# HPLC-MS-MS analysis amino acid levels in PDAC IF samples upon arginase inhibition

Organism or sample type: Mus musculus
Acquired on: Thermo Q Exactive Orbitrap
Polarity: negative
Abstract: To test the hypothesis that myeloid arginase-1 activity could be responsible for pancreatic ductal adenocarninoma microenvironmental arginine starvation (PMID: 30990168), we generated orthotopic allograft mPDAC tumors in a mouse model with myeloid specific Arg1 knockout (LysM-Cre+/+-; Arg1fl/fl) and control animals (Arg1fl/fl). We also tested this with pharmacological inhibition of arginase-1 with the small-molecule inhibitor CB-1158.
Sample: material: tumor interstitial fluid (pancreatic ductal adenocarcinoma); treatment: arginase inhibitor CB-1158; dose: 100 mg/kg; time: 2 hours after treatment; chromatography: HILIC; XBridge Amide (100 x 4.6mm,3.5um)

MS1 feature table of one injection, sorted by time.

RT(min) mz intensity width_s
5.77 331.1040 3.4e4 7
5.77 315.2546 3.2e4 24
5.77 317.0994 2.9e4 9
5.79 480.3101 4.9e5 8
5.79 211.0725 8.3e4 13
5.79 287.0887 5.7e4 14
5.79 187.0282 2.7e4 7
5.79 195.1391 2.4e4 20
5.81 478.2946 1.7e5 9
5.81 151.0514 1.0e5 16
5.81 111.0142 8.3e4 17
5.81 161.0092 2.6e4 11
5.84 353.2338 5.9e5 10
5.84 157.0871 5.8e5 17
5.84 198.1137 2.5e5 11
5.84 298.1848 1.9e5 7
5.84 371.1572 1.7e5 16
5.84 476.2785 1.3e5 11
5.84 177.1650 8.2e4 9
5.84 231.1237 5.9e4 13
5.84 345.1557 5.7e4 9
5.84 169.0872 5.4e4 56
5.84 106.0410 4.8e4 44
5.84 120.0317 2.8e4 17
5.84 163.0402 2.4e4 22
5.84 233.0182 2.3e4 14
5.86 452.2787 5.5e5 9
5.86 111.0156 2.1e5 6
5.86 185.0749 2.1e5 16
5.86 151.0402 8.0e4 20
5.86 389.2105 4.4e4 13
5.86 415.1407 4.3e4 7
5.86 148.0440 2.5e4 13
5.88 353.1106 1.4e5 9
5.88 295.0458 9.7e4 11
5.88 185.0819 9.2e4 19
5.88 228.1604 7.2e4 11
5.88 199.0976 5.3e4 24
5.88 60.0198 5.0e4 22
5.91 178.0671 2.8e5 17
5.91 357.1415 2.5e5 11
5.91 91.0303 2.5e5 16
5.91 285.0365 2.3e5 13
5.91 309.2072 1.4e5 14
5.91 229.1445 1.2e5 11
5.91 297.2073 1.1e5 13
5.91 304.0789 9.6e4 19
5.91 150.0562 7.0e4 14
5.91 114.9362 5.7e4 24
5.91 139.0514 3.8e4 60
5.91 186.9499 3.3e4 10
5.91 127.0514 2.9e4 54
5.91 185.0038 2.8e4 23
5.91 94.9906 2.6e4 16
5.93 208.9966 2.7e5 13
5.93 146.9968 2.4e5 12
5.93 169.8497 1.2e5 19
5.93 110.7764 1.1e5 7
5.93 184.9527 1.1e5 10
5.93 269.0092 9.5e4 10
5.93 168.9787 9.1e4 12
5.93 111.2635 8.2e4 12
5.93 272.1688 7.6e4 7
5.93 180.8131 5.8e4 20
5.93 91.0555 5.5e4 12
5.93 245.0294 5.0e4 9
5.93 473.2187 4.1e4 23
5.96 112.0171 4.8e5 12
5.96 192.9442 3.2e5 10
5.96 193.0232 3.1e5 13
5.96 190.9463 3.1e5 10
5.96 148.9938 9.4e4 12
5.96 152.8515 9.2e4 14
5.96 261.0031 6.5e4 10
5.96 171.8478 5.4e4 14
5.96 186.1137 4.3e4 21
5.96 80.8973 3.8e4 7
5.96 230.9001 3.5e4 6
5.96 111.5672 3.5e4 10
5.96 170.9759 3.0e4 9
5.96 336.9714 2.3e4 22
5.98 253.9671 1.1e5 14
5.98 167.8517 9.5e4 20
5.98 116.9345 3.1e4 16
6.01 110.8967 1.4e5 7
6.01 222.7650 1.3e5 16
6.01 111.1421 1.2e5 7
6.01 154.8494 1.1e5 13
6.01 111.0609 1.0e5 6
6.01 273.0531 8.6e4 9
6.01 228.9541 7.8e4 11
6.01 111.0345 7.8e4 12
6.01 281.9444 7.8e4 17
6.01 254.9196 7.5e4 13
6.01 254.9223 6.7e4 12
6.01 352.9452 2.4e4 6
6.01 165.8945 2.3e4 7
6.03 204.0667 3.5e5 11
6.03 254.8824 1.7e5 10
6.03 138.8756 1.1e5 14
